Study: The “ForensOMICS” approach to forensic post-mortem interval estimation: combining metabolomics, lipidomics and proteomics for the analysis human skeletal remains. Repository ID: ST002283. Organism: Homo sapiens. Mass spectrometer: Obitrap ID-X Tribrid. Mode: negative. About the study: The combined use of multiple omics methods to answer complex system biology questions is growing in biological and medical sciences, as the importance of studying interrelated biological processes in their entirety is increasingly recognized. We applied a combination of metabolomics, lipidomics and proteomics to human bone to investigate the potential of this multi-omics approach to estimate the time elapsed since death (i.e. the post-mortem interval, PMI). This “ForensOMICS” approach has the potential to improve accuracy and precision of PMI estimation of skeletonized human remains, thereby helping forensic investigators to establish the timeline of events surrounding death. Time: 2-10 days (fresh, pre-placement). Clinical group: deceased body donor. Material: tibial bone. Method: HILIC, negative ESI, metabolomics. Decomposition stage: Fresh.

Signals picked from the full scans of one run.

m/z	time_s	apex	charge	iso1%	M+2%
357.190	116	5.4e4	-	-	-
389.216	116	5.0e4	-	-	-
371.206	117	6.9e4	-	-	-
380.044	117	5.6e4	-	-	-
593.349	117	4.5e4	-	-	-
371.064	117	1.9e5	1	32	17
370.221	117	4.3e4	-	-	-
359.206	118	1.0e5	-	-	-
389.253	119	9.9e4	-	-	-
665.389	119	6.5e4	-	-	-
387.214	119	5.8e4	-	-	-
387.237	119	5.3e4	-	-	-
591.460	119	5.3e4	-	-	-
635.432	119	5.2e4	-	-	-
687.370	119	5.2e4	-	-	-
554.332	119	4.9e4	-	-	-
559.134	119	4.7e4	-	-	-
440.355	119	4.1e4	-	-	-
597.381	119	4.1e4	-	-	-
758.470	119	4.1e4	-	-	-
543.160	119	2.1e5	1	25	-
353.214	119	1.7e5	1	31	-
435.294	119	9.8e4	1	18	-
423.159	119	7.8e4	-	-	-
524.248	119	7.3e4	1	30	-
739.460	119	6.3e4	-	-	-
491.147	119	5.1e4	-	-	-
366.219	119	5.0e4	-	-	-
747.122	119	4.6e4	-	-	-
645.417	119	4.1e4	-	-	-
387.285	120	2.0e5	1	21	-
611.147	120	1.1e5	1	26	-
785.558	120	1.0e5	1	56	20
679.404	120	7.6e4	1	41	-
679.135	120	7.3e4	-	-	-
699.503	120	4.6e4	-	-	-
429.299	120	4.5e4	-	-	-
497.026	120	4.4e4	-	-	-
373.201	120	4.2e4	-	-	-
439.352	120	1.4e5	-	-	-
417.209	120	1.4e5	1	30	-
593.476	120	7.1e4	-	-	-
553.329	120	6.5e4	-	-	-
701.386	120	6.1e4	1	33	-
551.357	120	5.5e4	-	-	-
638.334	120	5.4e4	1	57	-
452.276	120	4.7e4	-	-	-
456.342	120	4.1e4	-	-	-
424.176	120	4.0e4	-	-	-
627.121	120	3.9e4	-	-	-
413.252	121	1.3e5	1	23	-
433.216	121	1.0e5	-	-	-
527.357	121	7.4e4	1	35	-
521.081	121	6.5e4	-	-	-
645.511	121	5.0e4	1	49	-
421.234	121	4.3e4	-	-	-
381.228	122	2.2e5	1	26	-
485.067	122	6.2e4	-	-	-
395.151	122	4.7e4	-	-	-
683.431	122	4.2e4	-	-	-
416.271	122	1.2e5	-	-	-
585.096	122	6.1e4	1	51	37
381.245	123	2.1e5	1	31	-
388.251	123	6.7e4	-	-	-
355.284	123	5.8e4	-	-	-
759.486	123	4.6e4	-	-	-
865.237	123	4.2e4	-	-	-
425.255	124	1.5e5	1	22	-
596.999	124	1.5e5	1	14	-
603.500	124	1.1e5	-	-	-
805.552	124	7.8e4	1	45	-
421.315	124	7.4e4	-	-	-
749.481	124	7.3e4	-	-	-
631.999	124	7.2e4	-	-	-
728.986	124	4.4e4	-	-	-
711.466	125	1.7e5	-	-	-
469.281	125	8.5e4	-	-	-
699.539	125	7.0e4	1	44	-
423.250	125	6.0e4	-	-	-
601.484	125	5.2e4	-	-	-
570.367	125	4.6e4	-	-	-
565.372	125	4.5e4	-	-	-
456.276	125	4.1e4	-	-	-
569.476	125	4.1e4	-	-	-
658.331	125	4.0e4	-	-	-
431.315	125	7.7e4	-	-	-
757.471	125	6.0e4	-	-	-
463.341	125	5.6e4	-	-	-
513.307	125	5.3e4	-	-	-
867.252	125	4.3e4	-	-	-
683.507	125	3.9e4	-	-	-
741.476	126	1.1e5	-	-	-
604.503	126	4.3e4	-	-	-
737.482	126	1.1e5	1	47	-
509.286	126	9.9e4	1	24	-
741.586	126	8.8e4	1	60	-
480.276	126	8.4e4	1	48	-
405.226	126	6.9e4	-	-	-
642.004	126	6.8e4	-	-	-
667.513	126	5.8e4	1	36	-
441.283	126	5.6e4	-	-	-
364.222	126	5.6e4	-	-	-
627.500	127	2.0e5	1	49	-
701.554	127	8.9e4	1	51	-
594.363	127	7.1e4	-	-	-
554.375	127	6.5e4	-	-	-
1066.993	127	5.4e4	1	48	-
743.601	128	1.1e5	1	64	22
569.367	128	9.1e4	-	-	-
712.469	128	7.5e4	-	-	-
595.492	128	6.9e4	1	61	-
501.204	128	6.0e4	-	-	-
567.351	128	4.8e4	1	54	-
599.378	128	4.0e4	-	-	-
482.292	128	1.4e5	1	48	-
596.379	128	1.2e5	-	-	-
407.255	128	9.1e4	1	29	41
559.383	128	9.1e4	-	-	-
685.450	128	6.4e4	1	34	-
397.167	128	4.1e4	-	-	-
512.297	128	4.0e4	-	-	-
553.372	129	1.7e5	-	-	-
395.262	129	7.1e4	-	-	-
405.240	129	6.2e4	-	-	-
543.351	129	4.9e4	1	51	-
369.263	129	5.5e4	-	-	-
714.482	129	4.9e4	-	-	-
616.985	130	1.3e5	-	-	-
585.398	130	9.2e4	1	46	-
662.991	130	7.9e4	-	-	-
373.043	130	1.8e5	1	31	18
415.316	130	1.0e5	1	21	-
467.300	130	5.1e4	-	-	-
740.461	130	4.9e4	-	-	-
529.372	131	2.1e5	-	-	-
459.292	131	1.7e5	1	33	-
579.388	131	1.7e5	1	49	-
665.006	131	1.4e5	1	21	-
571.383	131	1.4e5	1	35	-
745.506	131	9.9e4	-	-	-
659.115	131	7.5e4	1	46	44
588.328	131	7.4e4	-	-	-
391.224	131	5.6e4	-	-	-
583.383	131	5.4e4	1	39	-
538.313	132	1.4e5	1	40	-
447.310	132	9.9e4	1	30	-
613.393	132	6.2e4	-	-	-
515.357	132	6.2e4	1	48	-
595.383	132	5.6e4	-	-	-
767.492	132	5.6e4	-	-	-
639.409	132	5.0e4	-	-	-
560.346	132	4.0e4	-	-	-
760.485	132	4.3e4	-	-	-
597.398	133	1.3e5	1	41	-
465.320	133	9.8e4	1	33	-
721.451	133	6.8e4	1	45	-
723.466	133	1.3e5	-	-	-
445.258	133	9.4e4	-	-	-
599.413	133	5.2e4	-	-	-
755.492	133	5.2e4	1	62	-
541.372	134	2.3e5	1	38	-
394.294	134	1.4e5	1	25	-
743.492	134	1.3e5	-	-	-
693.455	134	9.9e4	-	-	-
375.165	134	8.8e4	-	-	-
627.408	134	7.2e4	-	-	-
395.242	134	5.2e4	-	-	-
747.467	134	4.7e4	1	45	-
797.501	134	4.6e4	-	-	-
567.388	135	2.3e5	1	39	-
715.003	135	1.3e5	-	-	-
429.284	135	1.3e5	1	24	-
730.998	135	1.3e5	1	31	-
751.497	135	1.2e5	1	57	-
407.241	135	8.3e4	-	-	-
746.507	135	6.9e4	-	-	-
717.469	135	5.9e4	-	-	-
587.377	135	5.6e4	1	48	-
835.553	135	4.9e4	-	-	-
843.488	135	4.9e4	1	52	-
753.476	135	4.4e4	-	-	-
471.259	135	4.0e4	-	-	-
623.376	135	3.9e4	-	-	-
357.299	135	9.4e4	-	-	-
411.309	135	8.9e4	-	-	-
668.443	135	6.6e4	-	-	-
853.563	135	6.5e4	1	48	-
666.982	135	5.1e4	-	-	-
402.299	135	4.9e4	-	-	-
735.466	135	4.4e4	-	-	-
839.548	135	4.4e4	-	-	-
866.566	135	4.0e4	-	-	-
354.299	135	3.9e4	-	-	-
599.318	136	1.4e5	1	35	-
744.492	136	7.1e4	-	-	-
730.327	136	5.2e4	-	-	-
694.458	136	4.8e4	-	-	-
795.523	136	4.4e4	-	-	-
517.297	136	4.2e4	-	-	-
769.508	136	4.0e4	-	-	-
543.388	136	9.6e4	1	56	-
841.473	136	5.0e4	1	62	-
840.551	136	4.1e4	-	-	-
569.403	137	1.6e5	1	44	-
455.299	137	1.5e5	1	32	-
483.330	137	1.2e5	1	36	-
653.425	137	5.7e4	-	-	-
641.425	138	1.2e5	1	52	-
428.315	138	1.0e5	1	39	-
559.344	138	8.3e4	-	-	-
719.474	138	5.7e4	-	-	-
659.563	138	5.1e4	-	-	-
895.572	138	4.8e4	-	-	-
412.121	138	4.3e4	-	-	-
923.605	138	4.1e4	-	-	-
508.302	138	8.6e4	1	35	-
437.325	138	8.1e4	-	-	-
841.563	138	6.3e4	-	-	-
667.440	139	1.3e5	-	-	-
871.610	139	9.1e4	1	52	-
443.299	139	2.4e5	1	21	-
882.598	139	7.1e4	-	-	-
879.579	139	6.7e4	1	68	-
491.248	139	4.0e4	-	-	-
455.264	140	5.5e4	-	-	-
780.994	140	4.1e4	-	-	-
707.471	141	2.0e5	-	-	-
865.601	141	1.7e5	1	58	-
883.610	141	1.3e5	1	57	-
849.569	141	1.2e5	-	-	-
507.119	141	1.1e5	1	48	27
907.611	141	8.4e4	1	61	-
897.627	141	7.7e4	1	51	-
855.579	141	6.3e4	1	62	-
899.604	141	5.9e4	1	65	-
772.374	141	5.7e4	-	-	-
763.497	141	4.8e4	1	62	-
925.621	141	4.8e4	1	72	-
484.308	141	4.6e4	-	-	-
1023.693	141	4.3e4	-	-	-
891.616	141	1.3e5	1	57	-
881.595	141	1.2e5	-	-	-
739.497	141	1.0e5	1	52	-
909.626	141	1.0e5	1	55	-
713.480	141	9.9e4	-	-	-
631.531	141	9.5e4	1	43	-
421.297	141	9.1e4	1	38	-
867.579	141	9.0e4	1	60	-
441.320	141	6.7e4	-	-	-
368.315	141	5.4e4	-	-	-
857.595	141	5.2e4	-	-	-
353.304	141	5.2e4	-	-	-
809.538	141	4.7e4	1	64	-
890.603	141	4.1e4	-	-	-
391.250	142	2.1e5	1	21	-
841.600	142	2.0e5	-	-	-
839.584	142	1.2e5	-	-	-
495.330	142	6.7e4	-	-	-
870.598	142	6.4e4	-	-	-
463.341	142	6.0e4	-	-	-
455.336	142	4.6e4	-	-	-
921.588	142	4.0e4	1	89	-
509.348	142	8.4e4	1	35	-
733.487	142	7.8e4	1	71	-
897.588	142	6.2e4	-	-	-
468.339	142	5.6e4	-	-	-
783.522	142	4.4e4	1	63	-
777.513	142	4.2e4	-	-	-
1049.002	142	4.1e4	-	-	-
721.487	143	1.4e5	-	-	-
653.403	143	1.4e5	1	43	-
457.315	143	1.0e5	-	-	-
842.604	143	9.2e4	-	-	-
691.438	143	6.8e4	1	51	-
361.273	143	6.8e4	1	29	-
754.514	143	5.7e4	-	-	-
812.557	143	3.9e4	-	-	-
447.062	144	2.1e5	1	34	25
655.418	144	2.0e5	1	37	15
467.336	144	1.9e5	-	-	-
744.290	144	1.7e5	1	30	-
691.395	144	1.3e5	1	38	28
480.307	144	1.2e5	-	-	-
394.331	144	9.1e4	-	-	-
660.279	144	6.2e4	-	-	-
598.287	144	5.5e4	-	-	-
682.259	144	5.5e4	-	-	-
738.273	144	5.4e4	-	-	-
768.530	144	5.0e4	-	-	-
733.134	144	4.9e4	-	-	-
657.136	144	4.6e4	1	56	-
896.614	144	4.2e4	-	-	-
734.135	144	4.1e4	-	-	-
592.291	145	7.6e4	-	-	-
530.300	145	7.4e4	-	-	-
718.414	145	6.1e4	-	-	-
806.259	145	4.1e4	-	-	-
812.277	145	7.7e4	1	42	-
722.488	145	7.6e4	-	-	-
1035.659	145	7.4e4	1	64	-
670.286	145	7.1e4	1	43	-
741.512	145	6.2e4	1	47	-
717.454	146	6.1e4	-	-	-
452.276	146	1.1e5	1	23	-
631.440	146	9.3e4	1	36	-
379.320	146	7.1e4	-	-	-
769.412	146	4.2e4	-	-	-
867.616	147	2.3e5	-	-	-
879.616	147	1.9e5	1	53	-
493.068	147	1.3e5	1	42	-
855.615	147	1.0e5	1	56	-
767.528	147	7.9e4	-	-	-
895.611	147	6.2e4	-	-	-
794.546	147	4.1e4	-	-	-
634.331	148	1.9e5	1	40	-
637.429	148	7.3e4	1	42	-
882.635	148	6.5e4	-	-	-
419.255	148	1.1e5	1	32	-
749.591	148	9.1e4	-	-	-
679.440	148	5.6e4	-	-	-
443.347	148	5.4e4	-	-	-
602.368	148	4.9e4	-	-	-
635.505	149	2.3e5	1	42	-
783.559	149	1.5e5	1	62	-
488.282	149	9.2e4	-	-	-
702.318	149	8.5e4	-	-	-
750.594	149	7.9e4	-	-	-
707.544	149	7.5e4	-	-	-
824.557	149	5.7e4	-	-	-
770.305	149	4.9e4	-	-	-
371.219	149	4.6e4	-	-	-
799.553	149	4.5e4	1	52	-
403.156	149	4.5e4	-	-	-
599.378	149	4.2e4	-	-	-
599.413	149	3.9e4	-	-	-
868.620	149	1.2e5	-	-	-
478.292	149	1.2e5	1	28	-
625.429	149	9.2e4	1	41	-
765.512	149	5.9e4	-	-	-
893.632	150	1.9e5	1	47	-
353.141	150	1.9e5	1	20	-
668.473	150	1.2e5	-	-	-
735.502	150	1.2e5	-	-	-
881.631	150	9.5e4	-	-	-
694.488	150	9.5e4	-	-	-
422.326	150	8.1e4	-	-	-
753.512	150	7.4e4	-	-	-
505.210	150	6.4e4	-	-	-
592.360	150	4.7e4	-	-	-
747.504	150	4.3e4	-	-	-
697.484	151	2.4e5	-	-	-
755.528	151	1.4e5	1	62	-
823.554	151	1.0e5	-	-	-
793.580	151	9.7e4	-	-	-
480.339	151	8.5e4	-	-	-
537.378	151	8.4e4	1	39	-
724.504	151	8.3e4	-	-	-
553.333	151	4.9e4	-	-	-
439.305	151	4.8e4	-	-	-
557.404	151	4.5e4	-	-	-
495.066	151	4.2e4	-	-	-
437.325	151	4.2e4	-	-	-
847.553	151	4.0e4	-	-	-
898.591	151	3.9e4	-	-	-
651.445	151	1.4e5	-	-	-
797.538	151	6.1e4	-	-	-
597.399	152	6.3e4	-	-	-
406.269	152	4.7e4	-	-	-
781.544	152	1.9e5	1	40	-
698.489	152	9.7e4	1	24	-
553.034	152	4.5e4	-	-	-
825.477	152	4.4e4	-	-	-
697.410	152	3.9e4	-	-	-
750.516	152	3.9e4	-	-	-
413.325	153	1.6e5	1	32	-
723.502	153	1.1e5	-	-	-
387.285	153	1.0e5	1	24	-
652.449	153	7.1e4	-	-	-
736.504	153	5.8e4	-	-	-
579.349	153	5.4e4	-	-	-
574.358	153	4.8e4	-	-	-
773.485	153	4.2e4	-	-	-
433.330	153	9.3e4	1	37	-
623.414	153	8.4e4	-	-	-
613.430	153	6.8e4	-	-	-
785.538	153	5.6e4	-	-	-
531.351	153	3.9e4	-	-	-
811.553	154	6.4e4	-	-	-
625.393	154	4.6e4	-	-	-
684.417	154	4.6e4	-	-	-
552.347	154	4.4e4	-	-	-
583.382	154	4.3e4	-	-	-
452.311	154	4.2e4	-	-	-
484.360	154	4.1e4	-	-	-
650.606	154	4.0e4	-	-	-
379.156	155	2.2e5	1	27	-
611.505	155	1.2e5	1	47	-
742.473	155	9.0e4	-	-	-
535.338	155	7.0e4	-	-	-
557.367	155	6.5e4	-	-	-
